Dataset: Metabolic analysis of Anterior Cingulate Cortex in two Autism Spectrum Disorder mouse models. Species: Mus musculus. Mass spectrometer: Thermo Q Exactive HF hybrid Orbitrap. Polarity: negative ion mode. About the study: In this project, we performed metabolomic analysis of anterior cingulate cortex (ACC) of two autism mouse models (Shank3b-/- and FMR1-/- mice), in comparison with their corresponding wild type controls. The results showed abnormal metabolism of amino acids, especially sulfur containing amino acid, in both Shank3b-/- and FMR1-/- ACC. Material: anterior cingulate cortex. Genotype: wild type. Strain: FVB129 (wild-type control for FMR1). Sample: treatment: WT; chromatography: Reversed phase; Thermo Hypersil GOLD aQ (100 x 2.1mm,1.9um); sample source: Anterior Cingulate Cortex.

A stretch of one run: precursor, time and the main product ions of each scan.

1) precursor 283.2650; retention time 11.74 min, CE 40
high [>50%]:
283.2650
low [<10%]:
283.1923,283.3424,283.1611

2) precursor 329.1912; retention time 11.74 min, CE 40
high [>50%]:
141.9284,142.9257,184.9832,250.0566,132.9584
mid [10-50%]:
96.0752,91.1276,53.9370

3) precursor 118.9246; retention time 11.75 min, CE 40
high [>50%]:
118.9246
low [<10%]:
101.9244,99.9260,101.9306

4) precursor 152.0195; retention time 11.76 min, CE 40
high [>50%]:
132.0132
mid [10-50%]:
133.0092,152.0204
low [<10%]:
67.8839

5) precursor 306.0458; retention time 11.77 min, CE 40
high [>50%]:
288.0353,175.0209,174.0245
mid [10-50%]:
306.0457,131.0141,244.0277,289.0325,130.0172,235.9530,258.2612

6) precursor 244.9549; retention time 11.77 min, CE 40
high [>50%]:
142.9253
mid [10-50%]:
244.9553
low [<10%]:
143.9253,144.9231,200.9499,126.0670

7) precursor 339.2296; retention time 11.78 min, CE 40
high [>50%]:
339.2289
mid [10-50%]:
56.8686,105.6971,241.5797,60.9845,123.4269

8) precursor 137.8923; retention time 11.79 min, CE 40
high [>50%]:
137.8922
mid [10-50%]:
71.9429,64.6034,72.2019,80.5224,84.3846,61.9236,85.6656

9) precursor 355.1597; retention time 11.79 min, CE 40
high [>50%]:
355.1589
mid [10-50%]:
183.0127,116.0016,172.9733,75.9613,90.0878,75.9734,87.9465

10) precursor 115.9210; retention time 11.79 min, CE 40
high [>50%]:
115.9210
mid [10-50%]:
99.9261
low [<10%]:
100.9262

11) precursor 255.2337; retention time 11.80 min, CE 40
high [>50%]:
255.2337
low [<10%]:
255.2971,255.1716

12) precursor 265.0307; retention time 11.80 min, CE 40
high [>50%]:
133.0096
mid [10-50%]:
221.0236,265.0318,131.0144,142.9251
low [<10%]:
74.0193,101.1392

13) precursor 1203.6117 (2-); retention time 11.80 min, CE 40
high [>50%]:
1194.6047,1195.0909,1203.6069,1195.6160
mid [10-50%]:
1186.0859,1100.0568,1942.9039,388.4139,273.3264,676.0754

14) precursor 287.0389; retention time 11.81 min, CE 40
high [>50%]:
287.0397,142.9251
mid [10-50%]:
127.1133,64.9480

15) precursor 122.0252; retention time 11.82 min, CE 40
high [>50%]:
94.0301,122.0248
mid [10-50%]:
66.0350,80.9698

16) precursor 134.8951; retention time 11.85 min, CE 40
high [>50%]:
134.8951
low [<10%]:
99.9262,117.9193

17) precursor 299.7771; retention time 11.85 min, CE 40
high [>50%]:
199.8517
mid [10-50%]:
299.7776
low [<10%]:
240.1950,261.7898

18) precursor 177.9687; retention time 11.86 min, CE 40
high [>50%]:
59.0141
low [<10%]:
101.1508,65.2535,56.7437,159.8884

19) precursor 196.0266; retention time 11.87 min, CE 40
high [>50%]:
132.0130,176.0199,133.0098
mid [10-50%]:
65.0020,139.0196,78.0838

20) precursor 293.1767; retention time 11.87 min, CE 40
high [>50%]:
221.1550,236.1055,220.1475
low [<10%]:
192.1176,293.1792,71.0139,80.9653,205.1246,218.0923,71.8882

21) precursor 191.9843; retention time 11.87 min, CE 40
high [>50%]:
59.0141
low [<10%]:
107.9267,63.0628,54.9365

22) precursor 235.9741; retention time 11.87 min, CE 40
high [>50%]:
59.0140
low [<10%]:
191.9847,235.9740,208.9511,60.0174

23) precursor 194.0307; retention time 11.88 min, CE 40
high [>50%]:
59.0139,130.0174,131.0148,59.8991
mid [10-50%]:
159.0018

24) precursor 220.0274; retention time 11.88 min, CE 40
high [>50%]:
220.0271
low [<10%]:
89.0024,143.9254,205.1234,117.9288,88.0067,118.9249,215.8471,202.8515,176.0198

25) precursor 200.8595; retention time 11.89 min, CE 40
high [>50%]:
99.9261,200.8597
low [<10%]:
100.9263,59.0141,155.1447

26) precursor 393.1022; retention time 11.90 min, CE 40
high [>50%]:
99.9260,393.1054
mid [10-50%]:
116.9286,171.9472,257.8685,282.3049,95.9839
low [<10%]:
108.0144

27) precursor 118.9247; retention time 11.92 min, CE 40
high [>50%]:
118.9246
low [<10%]:
101.9242,99.9261,79.0507

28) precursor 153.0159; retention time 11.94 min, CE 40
high [>50%]:
133.0097
mid [10-50%]:
153.0168
low [<10%]:
108.1519,59.5946,114.6065

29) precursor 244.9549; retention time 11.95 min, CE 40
high [>50%]:
142.9253
mid [10-50%]:
244.9554
low [<10%]:
143.9255,141.9291,226.8585,142.8926,214.9463

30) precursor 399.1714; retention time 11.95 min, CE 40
high [>50%]:
154.9479
mid [10-50%]:
199.8509
low [<10%]:
159.0890,60.9644

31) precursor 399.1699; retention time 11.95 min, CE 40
high [>50%]:
154.9478
mid [10-50%]:
200.2312
low [<10%]:
179.0095,159.4047,159.7171

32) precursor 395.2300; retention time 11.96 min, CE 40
high [>50%]:
59.0140,112.8166,142.9246,126.1754,70.8145

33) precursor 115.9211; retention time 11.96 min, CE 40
high [>50%]:
115.9210
mid [10-50%]:
99.9261
low [<10%]:
100.9264

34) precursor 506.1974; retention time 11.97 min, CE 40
high [>50%]:
114.1873,71.8192,189.5561,187.9888,50.7502,395.6506,81.5274,54.4998,248.5871,173.1520

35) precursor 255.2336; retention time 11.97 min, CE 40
high [>50%]:
255.2337
low [<10%]:
63.8079

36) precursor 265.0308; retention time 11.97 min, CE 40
high [>50%]:
133.0095
mid [10-50%]:
265.0320,221.0241,131.0140,142.9250
low [<10%]:
247.0210,132.0135,134.0081,249.1021,235.2650

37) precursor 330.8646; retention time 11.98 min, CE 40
high [>50%]:
142.9253
mid [10-50%]:
330.8640,302.3075,313.0384,302.2752,141.9294,276.2074

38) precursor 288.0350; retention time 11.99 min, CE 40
high [>50%]:
288.0344
mid [10-50%]:
142.9254,63.1535

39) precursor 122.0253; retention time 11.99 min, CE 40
high [>50%]:
94.0301,122.0252
mid [10-50%]:
66.0353

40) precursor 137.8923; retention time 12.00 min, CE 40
high [>50%]:
137.8920
low [<10%]:
114.1797,74.4598,124.5144

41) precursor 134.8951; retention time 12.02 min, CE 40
high [>50%]:
134.8950
low [<10%]:
99.9261

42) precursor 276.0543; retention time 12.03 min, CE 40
high [>50%]:
131.0137,130.0174,145.0294
mid [10-50%]:
144.0332,276.0546,232.0472,142.9253,258.0443,143.9258,78.8754

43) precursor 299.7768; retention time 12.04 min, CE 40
high [>50%]:
199.8513
mid [10-50%]:
299.7767
low [<10%]:
211.9127,95.0125

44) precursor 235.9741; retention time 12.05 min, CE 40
high [>50%]:
59.0140
low [<10%]:
191.9845,235.9741,208.9511,60.0174

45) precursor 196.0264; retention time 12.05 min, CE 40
high [>50%]:
133.0096,132.0133,176.0197
mid [10-50%]:
178.0164

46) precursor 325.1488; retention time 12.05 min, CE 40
high [>50%]:
325.1465
mid [10-50%]:
183.0120
low [<10%]:
170.3211,275.3647,60.9200,78.7482,164.5206,50.6356,121.5464

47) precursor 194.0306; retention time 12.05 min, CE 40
high [>50%]:
59.0141,176.8968,130.0182,139.0459

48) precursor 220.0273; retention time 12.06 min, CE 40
high [>50%]:
220.0272
low [<10%]:
89.0027,143.9254,88.0060,117.9289,202.8524,142.9250,202.0160,87.0067,119.9248

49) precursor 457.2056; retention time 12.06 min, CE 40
high [>50%]:
119.0505,97.0300
mid [10-50%]:
370.2105,222.1737,225.7586,373.6549,65.0633,125.9713

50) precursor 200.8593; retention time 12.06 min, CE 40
high [>50%]:
99.9261,200.8596
low [<10%]:
100.9261,59.0140

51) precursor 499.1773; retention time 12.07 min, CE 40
high [>50%]:
499.1757
mid [10-50%]:
302.3073,96.7219,78.7995,208.5676,66.2803,53.2620,86.5024
low [<10%]:
63.2499

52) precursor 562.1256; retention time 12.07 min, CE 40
high [>50%]:
502.1039,302.3034
mid [10-50%]:
205.9123,292.8251,57.9263

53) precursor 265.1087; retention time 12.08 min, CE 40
high [>50%]:
133.0095
mid [10-50%]:
221.0237,131.0142,142.9258,85.0297
low [<10%]:
132.0127,170.7976,200.9660,54.9653,145.0199

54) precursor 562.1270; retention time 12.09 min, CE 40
high [>50%]:
502.1069,81.5378,381.3804,100.2259,157.2980,69.9217

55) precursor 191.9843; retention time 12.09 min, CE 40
high [>50%]:
59.0141
low [<10%]:
107.9268,153.1753,111.0012

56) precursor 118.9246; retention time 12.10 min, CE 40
high [>50%]:
118.9246
low [<10%]:
101.9245,99.9262,101.9309,102.9302

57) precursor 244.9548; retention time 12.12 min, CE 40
high [>50%]:
142.9253,244.9555
low [<10%]:
143.9255,170.9373,227.1671,83.9049,223.1007

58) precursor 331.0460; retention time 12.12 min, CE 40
high [>50%]:
142.9251
mid [10-50%]:
331.0469,141.9289,313.0393,313.2386,185.1182,182.0286,111.1485

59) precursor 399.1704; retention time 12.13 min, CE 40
high [>50%]:
154.9479
mid [10-50%]:
399.1727
low [<10%]:
78.2423,302.2933,59.5278,58.2237

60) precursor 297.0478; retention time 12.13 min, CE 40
high [>50%]:
297.0473
mid [10-50%]:
149.0100,264.9862,167.9248,96.9506,71.0917

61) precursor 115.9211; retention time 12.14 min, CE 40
high [>50%]:
115.9210
mid [10-50%]:
99.9261
low [<10%]:
100.9263

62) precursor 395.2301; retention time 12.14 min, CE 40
high [>50%]:
59.0139,302.2990,240.8012,83.0752,359.7701,58.0694

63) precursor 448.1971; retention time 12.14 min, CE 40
high [>50%]:
57.0354,146.2240,299.4231,183.3622,93.2043,72.6187,70.3151,91.5871,90.2801,57.0599

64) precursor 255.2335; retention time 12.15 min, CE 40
high [>50%]:
255.2337
low [<10%]:
63.8079

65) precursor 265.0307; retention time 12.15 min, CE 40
high [>50%]:
133.0096
mid [10-50%]:
265.0307,131.0142,221.0246,142.9255
low [<10%]:
247.0201

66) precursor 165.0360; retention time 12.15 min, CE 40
high [>50%]:
145.0303

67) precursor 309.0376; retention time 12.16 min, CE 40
high [>50%]:
162.1054,219.1759,281.1761,183.1391,142.9254,59.0139
mid [10-50%]:
291.0272,101.0605,68.9912,193.0871

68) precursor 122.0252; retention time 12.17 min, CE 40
high [>50%]:
94.0302,122.0251
mid [10-50%]:
66.0350,71.0777,59.0010

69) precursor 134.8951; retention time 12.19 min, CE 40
high [>50%]:
134.8951
low [<10%]:
99.9261,117.9203

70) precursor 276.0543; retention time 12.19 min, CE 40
high [>50%]:
131.0140,130.0176
mid [10-50%]:
145.0292,276.0553,232.0478,144.0336,258.0457,143.9258,142.9254,243.8518

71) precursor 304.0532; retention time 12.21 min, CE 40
high [>50%]:
173.0285,286.0426,174.0247
mid [10-50%]:
302.3014,130.0177,261.0456,287.0393,163.1702,110.0890

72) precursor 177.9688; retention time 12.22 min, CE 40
high [>50%]:
59.0140
low [<10%]:
95.8666,136.0041,53.9830,89.8906,70.9467

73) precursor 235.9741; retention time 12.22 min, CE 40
high [>50%]:
59.0140
low [<10%]:
191.9846,235.9745,208.9506,60.0174

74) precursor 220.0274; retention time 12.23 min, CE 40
high [>50%]:
220.0271
low [<10%]:
89.0027,143.9251,88.0058,117.9286,202.8521,119.9247,116.9285,118.9253,55.0066

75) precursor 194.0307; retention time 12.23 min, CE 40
high [>50%]:
59.0141,130.0172
mid [10-50%]:
176.8958,131.0151,162.8632,84.8769

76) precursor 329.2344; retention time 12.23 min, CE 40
high [>50%]:
329.2323,142.9253
mid [10-50%]:
141.9279,185.1190,94.0299,244.9655,138.0967

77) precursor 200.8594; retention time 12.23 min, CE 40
high [>50%]:
99.9261,200.8597
low [<10%]:
100.9264,59.0140,99.9050

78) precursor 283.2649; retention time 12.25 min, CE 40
high [>50%]:
283.2649
low [<10%]:
265.1829

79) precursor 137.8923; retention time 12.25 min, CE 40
high [>50%]:
137.8921
mid [10-50%]:
73.0796,60.5690,59.6784

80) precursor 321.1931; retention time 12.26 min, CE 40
high [>50%]:
321.1929
mid [10-50%]:
76.9703,303.1824
low [<10%]:
150.9893,80.9654,94.9810,305.1606,287.1507,134.9944,142.9250

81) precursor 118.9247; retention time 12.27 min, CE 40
high [>50%]:
118.9246
low [<10%]:
101.9244,99.9260,101.9305

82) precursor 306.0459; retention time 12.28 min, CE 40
high [>50%]:
288.0347,174.0250,175.0214
mid [10-50%]:
131.0142,306.0450,244.0258,302.2865,262.0421,236.8367,130.0176

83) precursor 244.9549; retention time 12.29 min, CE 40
high [>50%]:
142.9253,244.9554
low [<10%]:
143.9247,141.9288,144.9237,169.0204

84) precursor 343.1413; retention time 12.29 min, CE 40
high [>50%]:
142.9253,343.1388
mid [10-50%]:
141.9285,99.9262,302.3009,177.9032,139.9324,57.9007

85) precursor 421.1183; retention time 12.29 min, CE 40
high [>50%]:
421.1186
mid [10-50%]:
278.2842,219.1096,354.3155,371.7764,149.1422,358.2068

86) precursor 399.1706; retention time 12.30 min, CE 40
high [>50%]:
154.9479
mid [10-50%]:
399.1689
low [<10%]:
355.8552,172.9567,62.0915

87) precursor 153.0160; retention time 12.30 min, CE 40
high [>50%]:
133.0097
mid [10-50%]:
153.0160
low [<10%]:
82.7884,83.0591,124.5250

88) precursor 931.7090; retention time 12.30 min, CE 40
high [>50%]:
916.6555,714.3262,94.9477,302.2928,128.0361,192.8164,286.7828,204.2095,237.1196

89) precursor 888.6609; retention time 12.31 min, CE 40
high [>50%]:
302.2764,302.3191
mid [10-50%]:
128.0358,110.0245,127.0512,208.1078,87.0573,867.6577,551.8094

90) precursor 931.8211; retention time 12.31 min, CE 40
high [>50%]:
96.0089,208.1116,448.8218,128.0361,149.1360

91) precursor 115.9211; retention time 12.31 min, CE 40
high [>50%]:
115.9210
mid [10-50%]:
99.9261
low [<10%]:
100.9263

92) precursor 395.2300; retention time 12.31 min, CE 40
high [>50%]:
302.2933,59.0140
mid [10-50%]:
135.7584,102.3535,306.5235,204.7084,58.5568,59.3953,75.6114,82.5604

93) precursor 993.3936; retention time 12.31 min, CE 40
high [>50%]:
128.0356,127.0520,96.0095,208.1098,129.0677,109.0408
mid [10-50%]:
180.0787,87.0566,227.1927,783.3649

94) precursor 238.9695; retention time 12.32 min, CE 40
high [>50%]:
59.0140,223.0284
mid [10-50%]:
116.9291,194.9066
low [<10%]:
77.9637,91.0224,197.0119

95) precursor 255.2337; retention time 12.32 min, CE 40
high [>50%]:
255.2337
low [<10%]:
211.1706

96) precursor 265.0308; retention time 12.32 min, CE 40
high [>50%]:
133.0094
mid [10-50%]:
265.0301,221.0234,131.0141,142.9254
low [<10%]:
122.0022,121.9923,95.8611

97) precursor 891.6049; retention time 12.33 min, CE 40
high [>50%]:
128.0361,96.0098,127.0520
mid [10-50%]:
532.4557,129.0676,266.9306,131.0019,119.0508

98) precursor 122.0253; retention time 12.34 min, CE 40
high [>50%]:
94.0300,122.0254
mid [10-50%]:
66.0353

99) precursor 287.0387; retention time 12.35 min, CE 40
high [>50%]:
287.0383
mid [10-50%]:
263.3145,179.2136,66.0911,94.9487

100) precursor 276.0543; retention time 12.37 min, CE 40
high [>50%]:
131.0141,130.0175
mid [10-50%]:
144.0337,276.0538,145.0298,232.0470,233.0447,258.0436
low [<10%]:
244.0259,84.9074

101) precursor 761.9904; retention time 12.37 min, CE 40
high [>50%]:
96.0098,172.9695,208.1114,390.7372,88.0228,127.0519,110.0246,123.0567,126.0930

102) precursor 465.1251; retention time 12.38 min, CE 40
high [>50%]:
465.1243,116.9283
mid [10-50%]:
150.7871,51.6403,59.1426,76.3868,60.5217

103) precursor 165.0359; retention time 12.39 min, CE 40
high [>50%]:
145.0297
mid [10-50%]:
149.0091,135.2532,83.4593,71.7253,54.5408,74.7667,78.8984

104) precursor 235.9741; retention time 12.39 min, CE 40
high [>50%]:
59.0140
low [<10%]:
191.9844,235.9738,208.9508,60.0174

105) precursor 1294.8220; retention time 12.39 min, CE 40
high [>50%]:
128.0359,127.0519,208.1091,1267.5311,302.3095,1277.6038,1194.4296,467.0565,1165.3497,479.1536

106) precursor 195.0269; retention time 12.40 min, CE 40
high [>50%]:
176.8956,131.0152
mid [10-50%]:
177.9025,132.0138,59.0141,116.9289,177.0168,62.9351

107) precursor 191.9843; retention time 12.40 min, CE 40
high [>50%]:
59.0140
low [<10%]:
80.7061,59.5883,57.3234,95.9671,57.3173,74.9153,57.3269

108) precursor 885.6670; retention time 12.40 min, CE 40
high [>50%]:
128.0356,96.0094,208.1111,828.1954,110.0250,87.0564,154.0984,129.0668,327.8873,358.8329

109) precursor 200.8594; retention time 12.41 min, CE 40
high [>50%]:
99.9261,200.8596
low [<10%]:
100.9264,59.0140

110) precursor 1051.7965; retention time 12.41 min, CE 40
high [>50%]:
127.0517,128.0359,1031.0540,96.0095,650.9293,110.0244,285.9431,306.3586,805.9854,968.0554

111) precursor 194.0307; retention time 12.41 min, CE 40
high [>50%]:
130.0177,59.0140,131.0144,58.0522

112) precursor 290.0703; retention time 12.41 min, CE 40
high [>50%]:
144.0332,145.0289,142.9241

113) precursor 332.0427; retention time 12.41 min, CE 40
high [>50%]:
142.9255,332.0429
mid [10-50%]:
288.0363,258.8689,290.0003,80.9657,51.0487,51.0332

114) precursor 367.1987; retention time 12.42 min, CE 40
high [>50%]:
302.2904,96.9604,142.9258,61.0791

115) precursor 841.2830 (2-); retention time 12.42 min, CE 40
high [>50%]:
766.5393,127.0515,128.0354,208.1096,303.2338,810.1667,224.1030,802.4928,836.1061
mid [10-50%]:
351.0108

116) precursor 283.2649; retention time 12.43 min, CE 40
high [>50%]:
283.2649
low [<10%]:
70.8154

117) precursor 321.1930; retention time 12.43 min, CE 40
high [>50%]:
321.1928,76.9703
mid [10-50%]:
303.1822
low [<10%]:
150.9891,94.9809,305.1619,287.1503,302.3056,152.9688,134.9945

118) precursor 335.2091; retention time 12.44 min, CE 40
high [>50%]:
335.2103,303.1810
mid [10-50%]:
142.9256,78.9268,202.9774
